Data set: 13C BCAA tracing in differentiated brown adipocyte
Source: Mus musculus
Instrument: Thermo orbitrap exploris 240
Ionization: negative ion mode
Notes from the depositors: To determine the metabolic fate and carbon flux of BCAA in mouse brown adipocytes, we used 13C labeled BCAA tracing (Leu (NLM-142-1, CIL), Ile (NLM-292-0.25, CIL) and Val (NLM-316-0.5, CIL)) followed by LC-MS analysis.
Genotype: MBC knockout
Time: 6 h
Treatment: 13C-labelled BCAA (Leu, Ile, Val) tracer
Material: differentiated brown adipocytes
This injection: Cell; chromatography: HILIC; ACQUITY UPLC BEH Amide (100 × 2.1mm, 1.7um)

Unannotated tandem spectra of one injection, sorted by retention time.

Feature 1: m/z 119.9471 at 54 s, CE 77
BEGIN PEAKS
	45.993[6]
	61.988[73]
	79.957[100]
	89.966[2]
	119.947[4]
END PEAKS

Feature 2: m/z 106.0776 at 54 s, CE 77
BEGIN PEAKS
	59.997[19]
	95.861[1]
	106.078[100]
END PEAKS

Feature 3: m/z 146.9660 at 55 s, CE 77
BEGIN PEAKS
	45.993[3]
	61.988[100]
	146.966[2]
END PEAKS

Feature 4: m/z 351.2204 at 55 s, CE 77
BEGIN PEAKS
	61.988[24]
	74.962[4]
	76.959[4]
	79.958[6]
	94.102[3]
	96.960[7]
	119.947[4]
	135.076[100]
	146.966[4]
	148.956[19]
	192.946[15]
	193.035[19]
	195.031[30]
	255.233[77]
END PEAKS

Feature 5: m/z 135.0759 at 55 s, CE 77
BEGIN PEAKS
	40.994[1]
	46.996[1]
	89.043[1]
	106.078[3]
	135.076[100]
END PEAKS

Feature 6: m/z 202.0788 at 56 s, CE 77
BEGIN PEAKS
	59.014[9]
	100.926[2]
	115.040[2]
	117.929[9]
	121.030[5]
	132.836[2]
	135.076[7]
	137.941[4]
	139.838[2]
	158.977[100]
	159.980[3]
	184.083[2]
END PEAKS

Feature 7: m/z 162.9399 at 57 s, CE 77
BEGIN PEAKS
	45.993[4]
	61.988[100]
	91.056[1]
	116.921[3]
	118.993[17]
	119.050[1]
	135.945[1]
END PEAKS

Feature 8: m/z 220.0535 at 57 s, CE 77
BEGIN PEAKS
	61.988[100]
	101.981[7]
	116.968[1]
	135.076[19]
	220.054[1]
END PEAKS

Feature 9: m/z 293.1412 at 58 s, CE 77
BEGIN PEAKS
	59.014[2]
	61.988[4]
	106.078[1]
	135.076[100]
	174.993[2]
	175.068[7]
	189.048[2]
	190.056[2]
	220.147[1]
	221.155[1]
	236.105[1]
	293.140[2]
END PEAKS

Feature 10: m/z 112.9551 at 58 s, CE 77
BEGIN PEAKS
	40.019[2]
	41.003[45]
	41.999[1]
	68.996[100]
	79.957[5]
	84.993[12]
	95.952[40]
	112.955[9]
END PEAKS

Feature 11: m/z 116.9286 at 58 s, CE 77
BEGIN PEAKS
	59.014[1]
	73.030[1]
	99.926[29]
	116.929[100]
END PEAKS

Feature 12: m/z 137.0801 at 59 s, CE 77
BEGIN PEAKS
	41.999[2]
	61.988[8]
	65.999[2]
	66.010[3]
	76.970[4]
	79.957[22]
	93.035[7]
	94.981[12]
	99.926[3]
	109.942[4]
	110.939[2]
	110.945[5]
	111.938[41]
	137.080[100]
END PEAKS

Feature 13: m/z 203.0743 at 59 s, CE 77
BEGIN PEAKS
	51.039[24]
	59.014[50]
	73.073[27]
	108.115[27]
	113.026[21]
	116.962[23]
	158.978[100]
END PEAKS

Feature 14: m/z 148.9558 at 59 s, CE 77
BEGIN PEAKS
	45.991[8]
	53.910[7]
	61.988[82]
	63.993[100]
	79.958[35]
	103.874[8]
	118.908[41]
	119.906[9]
	121.030[11]
END PEAKS

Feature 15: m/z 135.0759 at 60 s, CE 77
BEGIN PEAKS
	83.005[1]
	89.043[3]
	106.078[4]
	129.893[1]
	133.137[1]
	135.076[100]
END PEAKS

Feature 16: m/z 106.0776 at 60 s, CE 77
BEGIN PEAKS
	59.997[18]
	106.078[100]
END PEAKS

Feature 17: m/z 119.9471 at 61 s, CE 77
BEGIN PEAKS
	45.993[8]
	61.988[100]
	79.957[98]
	89.966[2]
	119.947[6]
END PEAKS

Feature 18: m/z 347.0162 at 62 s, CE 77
BEGIN PEAKS
	61.988[4]
	74.962[6]
	89.949[4]
	92.928[3]
	106.078[1]
	134.073[1]
	135.076[100]
	144.962[47]
	146.966[1]
	188.952[32]
	192.959[1]
	193.035[54]
	228.944[3]
END PEAKS

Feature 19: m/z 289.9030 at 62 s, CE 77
BEGIN PEAKS
	59.014[4]
	61.988[100]
	74.007[2]
	79.957[2]
	119.947[6]
	119.977[1]
	135.921[9]
	144.962[13]
	146.966[8]
	188.952[5]
	240.098[1]
END PEAKS

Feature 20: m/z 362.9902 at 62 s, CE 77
BEGIN PEAKS
	50.925[2]
	59.014[4]
	61.988[25]
	86.060[2]
	88.938[2]
	135.076[100]
	144.962[48]
	146.966[7]
	160.974[3]
	188.952[37]
	209.008[14]
	209.779[2]
END PEAKS

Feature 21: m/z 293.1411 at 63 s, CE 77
BEGIN PEAKS
	59.014[9]
	61.988[11]
	79.957[2]
	91.040[4]
	96.960[1]
	97.066[2]
	122.976[4]
	135.076[100]
	174.993[3]
	175.068[5]
	190.055[2]
	221.155[2]
	236.106[1]
	293.141[2]
END PEAKS

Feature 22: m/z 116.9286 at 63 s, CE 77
BEGIN PEAKS
	59.014[1]
	99.926[32]
	100.926[1]
	116.929[100]
END PEAKS

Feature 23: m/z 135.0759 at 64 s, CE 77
BEGIN PEAKS
	43.064[1]
	59.993[1]
	89.043[2]
	97.081[1]
	97.863[1]
	106.078[3]
	135.076[100]
END PEAKS

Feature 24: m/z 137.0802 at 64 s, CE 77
BEGIN PEAKS
	41.999[4]
	61.988[10]
	66.010[8]
	76.970[7]
	78.959[5]
	79.957[10]
	93.035[8]
	94.981[12]
	99.926[5]
	106.078[5]
	109.942[7]
	110.946[5]
	111.938[61]
	137.080[100]
END PEAKS

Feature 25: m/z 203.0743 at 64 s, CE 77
BEGIN PEAKS
	57.001[27]
	63.370[30]
	112.244[30]
	158.978[100]
	170.778[30]
END PEAKS

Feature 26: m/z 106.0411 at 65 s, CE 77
BEGIN PEAKS
	51.954[8]
	59.997[100]
	95.104[6]
	106.041[100]
END PEAKS

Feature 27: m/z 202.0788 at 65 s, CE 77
BEGIN PEAKS
	58.035[5]
	59.014[18]
	59.023[5]
	92.928[5]
	103.115[5]
	117.929[9]
	121.030[7]
	122.974[6]
	135.076[6]
	137.941[5]
	158.977[100]
	159.982[5]
	160.957[7]
	163.067[5]
END PEAKS

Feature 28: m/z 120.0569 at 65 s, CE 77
BEGIN PEAKS
	45.994[8]
	61.988[100]
	79.957[81]
	89.966[2]
	91.059[5]
	120.057[48]
END PEAKS

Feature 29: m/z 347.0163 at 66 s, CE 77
BEGIN PEAKS
	59.014[2]
	61.988[7]
	74.962[6]
	89.949[4]
	92.928[3]
	106.078[1]
	116.929[1]
	119.947[1]
	135.076[100]
	144.962[44]
	188.952[33]
	192.959[2]
	193.035[52]
	228.944[3]
END PEAKS

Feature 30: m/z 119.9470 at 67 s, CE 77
BEGIN PEAKS
	45.993[9]
	61.988[100]
	75.064[2]
	77.939[1]
	79.957[61]
	89.966[2]
	91.059[18]
	119.947[6]
END PEAKS

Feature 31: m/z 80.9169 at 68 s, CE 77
BEGIN PEAKS
	80.917[100]
	80.965[7]
END PEAKS

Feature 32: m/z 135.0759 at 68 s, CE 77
BEGIN PEAKS
	43.922[1]
	83.082[1]
	89.043[1]
	90.083[1]
	106.078[3]
	109.942[1]
	117.966[1]
	118.895[1]
	135.076[100]
END PEAKS

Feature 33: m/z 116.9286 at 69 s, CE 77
BEGIN PEAKS
	59.014[1]
	99.926[31]
	100.926[1]
	116.929[100]
END PEAKS

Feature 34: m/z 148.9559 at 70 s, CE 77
BEGIN PEAKS
	41.999[13]
	45.993[12]
	61.988[76]
	63.993[100]
	64.891[8]
	76.059[9]
	79.958[39]
	118.908[41]
	121.030[70]
END PEAKS

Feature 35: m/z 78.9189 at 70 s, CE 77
BEGIN PEAKS
	78.919[100]
END PEAKS

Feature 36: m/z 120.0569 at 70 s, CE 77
BEGIN PEAKS
	61.988[19]
	75.064[1]
	79.957[13]
	91.059[11]
	120.057[100]
END PEAKS

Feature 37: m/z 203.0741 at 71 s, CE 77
BEGIN PEAKS
	61.007[48]
	131.140[54]
	134.046[59]
	158.977[100]
END PEAKS

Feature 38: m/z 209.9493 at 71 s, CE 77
BEGIN PEAKS
	61.988[100]
	78.959[1]
	124.972[1]
	209.949[28]
END PEAKS

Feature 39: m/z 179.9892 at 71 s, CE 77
BEGIN PEAKS
	45.993[2]
	60.988[1]
	61.988[14]
	68.996[27]
	78.919[17]
	79.957[3]
	94.925[2]
	99.132[2]
	99.926[1]
	120.057[3]
	148.040[7]
	179.989[100]
END PEAKS

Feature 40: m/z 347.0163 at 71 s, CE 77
BEGIN PEAKS
	59.014[3]
	61.988[8]
	74.962[4]
	80.917[2]
	89.949[3]
	92.928[4]
	119.947[2]
	135.076[100]
	144.962[49]
	146.966[2]
	188.952[35]
	192.959[5]
	193.035[58]
	228.945[3]
END PEAKS

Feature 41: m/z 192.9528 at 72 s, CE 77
BEGIN PEAKS
	59.014[3]
	102.045[1]
	132.001[2]
	135.076[3]
	146.959[3]
	148.956[100]
END PEAKS

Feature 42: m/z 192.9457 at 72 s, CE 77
BEGIN PEAKS
	53.932[2]
	59.014[3]
	88.089[2]
	96.866[2]
	96.977[2]
	100.032[1]
	109.040[2]
	127.050[2]
	135.076[5]
	146.982[2]
	148.956[100]
	163.027[2]
	178.103[2]
	192.946[2]
END PEAKS

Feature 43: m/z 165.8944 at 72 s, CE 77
BEGIN PEAKS
	41.999[2]
	45.993[4]
	61.988[70]
	63.993[1]
	79.957[2]
	80.917[100]
	85.041[2]
	97.041[2]
	137.987[2]
	139.051[1]
	165.894[13]
END PEAKS

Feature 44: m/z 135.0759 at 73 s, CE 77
BEGIN PEAKS
	89.043[2]
	106.078[4]
	135.076[100]
END PEAKS

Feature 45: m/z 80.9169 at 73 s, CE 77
BEGIN PEAKS
	80.917[100]
	80.965[1]
END PEAKS

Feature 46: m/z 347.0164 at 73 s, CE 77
BEGIN PEAKS
	61.988[22]
	74.962[3]
	76.959[3]
	78.919[3]
	78.959[4]
	94.925[3]
	119.947[2]
	135.076[100]
	144.962[2]
	146.959[55]
	190.949[40]
	193.035[29]
	195.032[27]
	230.942[4]
END PEAKS

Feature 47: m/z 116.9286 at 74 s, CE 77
BEGIN PEAKS
	59.014[1]
	99.926[30]
	100.926[1]
	116.929[100]
END PEAKS

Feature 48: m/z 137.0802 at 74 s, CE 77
BEGIN PEAKS
	41.999[8]
	61.988[15]
	65.999[8]
	66.010[7]
	76.970[14]
	78.919[46]
	78.959[5]
	79.958[12]
	93.035[10]
	94.981[25]
	109.942[4]
	110.946[5]
	111.938[58]
	137.080[100]
END PEAKS

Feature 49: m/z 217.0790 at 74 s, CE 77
BEGIN PEAKS
	59.014[28]
	61.988[8]
	78.919[5]
	79.957[2]
	80.917[2]
	85.030[1]
	89.043[1]
	91.040[1]
	116.929[1]
	135.076[100]
	170.888[2]
	174.993[8]
END PEAKS

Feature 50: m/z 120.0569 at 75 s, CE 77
BEGIN PEAKS
	51.953[1]
	56.990[1]
	61.988[7]
	79.957[3]
	91.059[11]
	96.121[1]
	96.889[1]
	120.057[100]
END PEAKS

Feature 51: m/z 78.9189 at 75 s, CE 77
BEGIN PEAKS
	78.919[100]
END PEAKS

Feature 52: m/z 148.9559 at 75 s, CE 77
BEGIN PEAKS
	48.992[9]
	55.009[9]
	61.988[90]
	63.993[100]
	71.889[9]
	79.958[24]
	90.892[9]
	97.013[9]
	105.053[11]
	118.908[29]
	121.030[69]
	123.045[9]
END PEAKS

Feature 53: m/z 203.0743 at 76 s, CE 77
BEGIN PEAKS
	110.870[82]
	158.977[100]
	174.940[79]
	179.796[71]
END PEAKS

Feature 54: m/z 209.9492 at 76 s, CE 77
BEGIN PEAKS
	61.988[100]
	78.959[1]
	124.972[2]
	209.949[24]
END PEAKS

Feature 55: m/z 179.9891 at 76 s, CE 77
BEGIN PEAKS
	41.999[2]
	45.994[4]
	61.988[11]
	68.996[29]
	78.919[10]
	79.958[2]
	94.925[2]
	103.928[2]
	112.002[2]
	120.057[9]
	161.083[2]
	179.989[100]
END PEAKS

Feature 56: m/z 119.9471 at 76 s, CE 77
BEGIN PEAKS
	44.064[6]
	49.930[7]
	53.910[7]
	60.989[7]
	61.988[43]
	68.949[7]
	75.064[11]
	75.932[6]
	79.955[6]
	79.958[24]
	91.059[100]
END PEAKS

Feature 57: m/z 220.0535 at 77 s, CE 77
BEGIN PEAKS
	61.988[100]
	80.965[1]
	101.981[7]
	116.968[1]
	135.076[22]
	205.123[1]
END PEAKS

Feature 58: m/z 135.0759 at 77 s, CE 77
BEGIN PEAKS
	42.992[1]
	81.967[1]
	89.043[2]
	106.078[3]
	135.076[100]
END PEAKS

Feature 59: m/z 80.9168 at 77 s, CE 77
BEGIN PEAKS
	80.917[100]
	80.965[1]
END PEAKS

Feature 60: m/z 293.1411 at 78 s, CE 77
BEGIN PEAKS
	59.014[3]
	61.988[8]
	71.014[5]
	80.917[2]
	122.976[3]
	135.076[100]
	174.993[3]
	175.068[6]
	192.116[5]
	207.139[2]
	220.147[41]
	221.155[74]
	235.134[2]
	236.106[56]
END PEAKS

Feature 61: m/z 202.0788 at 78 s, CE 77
BEGIN PEAKS
	59.014[8]
	92.928[2]
	95.043[2]
	117.929[8]
	120.057[3]
	121.030[3]
	129.056[3]
	135.076[5]
	158.977[100]
END PEAKS

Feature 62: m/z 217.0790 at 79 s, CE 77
BEGIN PEAKS
	59.014[15]
	61.988[3]
	79.957[1]
	99.006[1]
	106.078[1]
	125.893[2]
	135.076[100]
	171.885[2]
	174.992[4]
END PEAKS

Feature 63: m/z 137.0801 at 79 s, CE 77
BEGIN PEAKS
	41.999[5]
	61.988[8]
	66.010[5]
	76.970[6]
	77.966[4]
	78.959[3]
	79.957[4]
	93.035[3]
	94.981[13]
	106.077[3]
	109.942[4]
	110.945[4]
	111.938[34]
	137.080[100]
END PEAKS

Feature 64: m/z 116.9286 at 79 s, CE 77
BEGIN PEAKS
	59.014[1]
	99.926[28]
	100.926[1]
	116.929[100]
END PEAKS

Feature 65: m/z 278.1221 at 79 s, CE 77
BEGIN PEAKS
	59.014[5]
	61.988[68]
	63.993[2]
	80.965[3]
	91.059[4]
	119.947[7]
	120.057[100]
	121.944[16]
	135.076[99]
	148.956[5]
	160.050[7]
	175.069[6]
	192.946[2]
	278.123[3]
END PEAKS

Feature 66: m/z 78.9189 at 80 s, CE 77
BEGIN PEAKS
	41.747[1]
	42.962[1]
	48.199[1]
	49.416[1]
	51.545[1]
	78.919[100]
END PEAKS

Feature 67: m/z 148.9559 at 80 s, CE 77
BEGIN PEAKS
	41.999[10]
	61.988[93]
	63.993[100]
	72.098[7]
	78.959[9]
	79.958[20]
	95.050[7]
	103.021[7]
	118.075[7]
	118.908[30]
	119.906[9]
	121.030[73]
END PEAKS

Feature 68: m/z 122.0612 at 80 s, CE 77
BEGIN PEAKS
	44.998[2]
	59.014[2]
	61.988[20]
	64.970[2]
	79.957[100]
	94.981[45]
	122.061[5]
END PEAKS

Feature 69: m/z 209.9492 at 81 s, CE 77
BEGIN PEAKS
	61.988[100]
	124.972[2]
	209.949[24]
END PEAKS

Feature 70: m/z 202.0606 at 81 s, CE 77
BEGIN PEAKS
	87.863[93]
	151.889[100]
	154.933[89]
	157.925[91]
	176.053[99]
END PEAKS

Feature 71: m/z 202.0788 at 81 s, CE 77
BEGIN PEAKS
	126.023[11]
	139.904[8]
	158.978[100]
	197.909[9]
END PEAKS

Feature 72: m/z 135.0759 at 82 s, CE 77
BEGIN PEAKS
	45.068[1]
	89.043[2]
	106.078[4]
	135.076[100]
END PEAKS

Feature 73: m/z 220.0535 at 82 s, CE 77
BEGIN PEAKS
	61.988[100]
	101.981[8]
	116.968[2]
	135.076[18]
	173.883[1]
END PEAKS

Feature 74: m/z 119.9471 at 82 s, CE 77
BEGIN PEAKS
	60.989[11]
	61.988[56]
	75.064[10]
	79.957[27]
	89.043[8]
	91.059[100]
	113.909[7]
END PEAKS

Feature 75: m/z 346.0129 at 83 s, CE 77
BEGIN PEAKS
	59.014[1]
	61.988[7]
	74.962[4]
	89.949[3]
	92.928[3]
	106.078[1]
	119.947[1]
	120.057[2]
	135.076[100]
	144.962[43]
	146.966[1]
	188.952[34]
	193.034[50]
	228.944[4]
END PEAKS

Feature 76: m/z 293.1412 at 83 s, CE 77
BEGIN PEAKS
	59.014[2]
	61.988[9]
	79.957[2]
	122.976[4]
	135.076[100]
	174.993[2]
	175.068[6]
	190.056[2]
	220.147[9]
	221.155[18]
	232.925[2]
	236.105[16]
	274.881[2]
	293.141[2]
END PEAKS

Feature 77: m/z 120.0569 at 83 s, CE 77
BEGIN PEAKS
	50.954[1]
	54.071[1]
	56.016[1]
	60.989[1]
	61.988[6]
	75.064[1]
	79.957[3]
	91.059[11]
	108.144[1]
	120.057[100]
END PEAKS

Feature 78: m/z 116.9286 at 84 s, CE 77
BEGIN PEAKS
	59.014[1]
	99.926[30]
	100.926[1]
	116.929[100]
END PEAKS

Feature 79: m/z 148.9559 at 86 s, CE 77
BEGIN PEAKS
	41.998[8]
	59.014[17]
	61.988[100]
	63.993[88]
	79.957[16]
	118.908[43]
	119.906[9]
	121.030[66]
	139.843[9]
	144.146[10]
END PEAKS

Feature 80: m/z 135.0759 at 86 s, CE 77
BEGIN PEAKS
	61.988[1]
	89.043[1]
	106.078[4]
	109.942[3]
	135.076[100]
END PEAKS

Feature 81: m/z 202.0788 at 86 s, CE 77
BEGIN PEAKS
	59.014[7]
	90.119[2]
	97.055[2]
	120.057[3]
	121.030[3]
	137.941[3]
	158.977[100]
END PEAKS

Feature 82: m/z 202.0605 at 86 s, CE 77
BEGIN PEAKS
	77.966[56]
	85.938[50]
	90.869[50]
	120.057[100]
	181.903[50]
END PEAKS

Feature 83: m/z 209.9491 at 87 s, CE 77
BEGIN PEAKS
	61.988[100]
	79.957[1]
	124.972[3]
	209.949[26]
END PEAKS

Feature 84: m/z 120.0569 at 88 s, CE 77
BEGIN PEAKS
	61.988[5]
	81.034[1]
	85.950[1]
	91.059[12]
	120.057[100]
END PEAKS

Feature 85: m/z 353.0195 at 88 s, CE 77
BEGIN PEAKS
	61.988[30]
	79.957[100]
	80.965[12]
	93.035[53]
	122.976[14]
	140.987[9]
	144.962[16]
	146.959[43]
	188.952[18]
	190.949[32]
	195.045[22]
	198.908[6]
	273.093[12]
	289.088[9]
END PEAKS

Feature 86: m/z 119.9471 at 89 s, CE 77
BEGIN PEAKS
	41.053[7]
	48.038[8]
	60.989[10]
	61.988[34]
	64.066[7]
	75.064[12]
	79.957[20]
	91.059[100]
END PEAKS

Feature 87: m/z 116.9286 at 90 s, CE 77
BEGIN PEAKS
	59.014[1]
	71.014[1]
	99.926[31]
	100.926[1]
	116.929[100]
END PEAKS

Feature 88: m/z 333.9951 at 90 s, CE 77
BEGIN PEAKS
	61.988[40]
	74.962[3]
	79.957[3]
	89.949[3]
	94.925[7]
	119.947[14]
	120.057[100]
	121.944[6]
	122.976[7]
	146.959[51]
	178.015[30]
	180.013[32]
	190.949[37]
	230.941[2]
END PEAKS

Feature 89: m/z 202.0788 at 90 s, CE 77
BEGIN PEAKS
	49.854[33]
	67.364[31]
	70.338[37]
	84.147[39]
	125.381[38]
	158.977[100]
END PEAKS

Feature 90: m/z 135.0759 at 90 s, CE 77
BEGIN PEAKS
	53.912[1]
	61.988[4]
	66.010[1]
	89.043[3]
	99.926[2]
	106.078[4]
	107.050[2]
	109.942[20]
	118.968[1]
	124.927[1]
	135.076[100]
END PEAKS

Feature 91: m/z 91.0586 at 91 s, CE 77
BEGIN PEAKS
	52.493[2]
	62.871[2]
	77.997[2]
	91.059[100]
END PEAKS
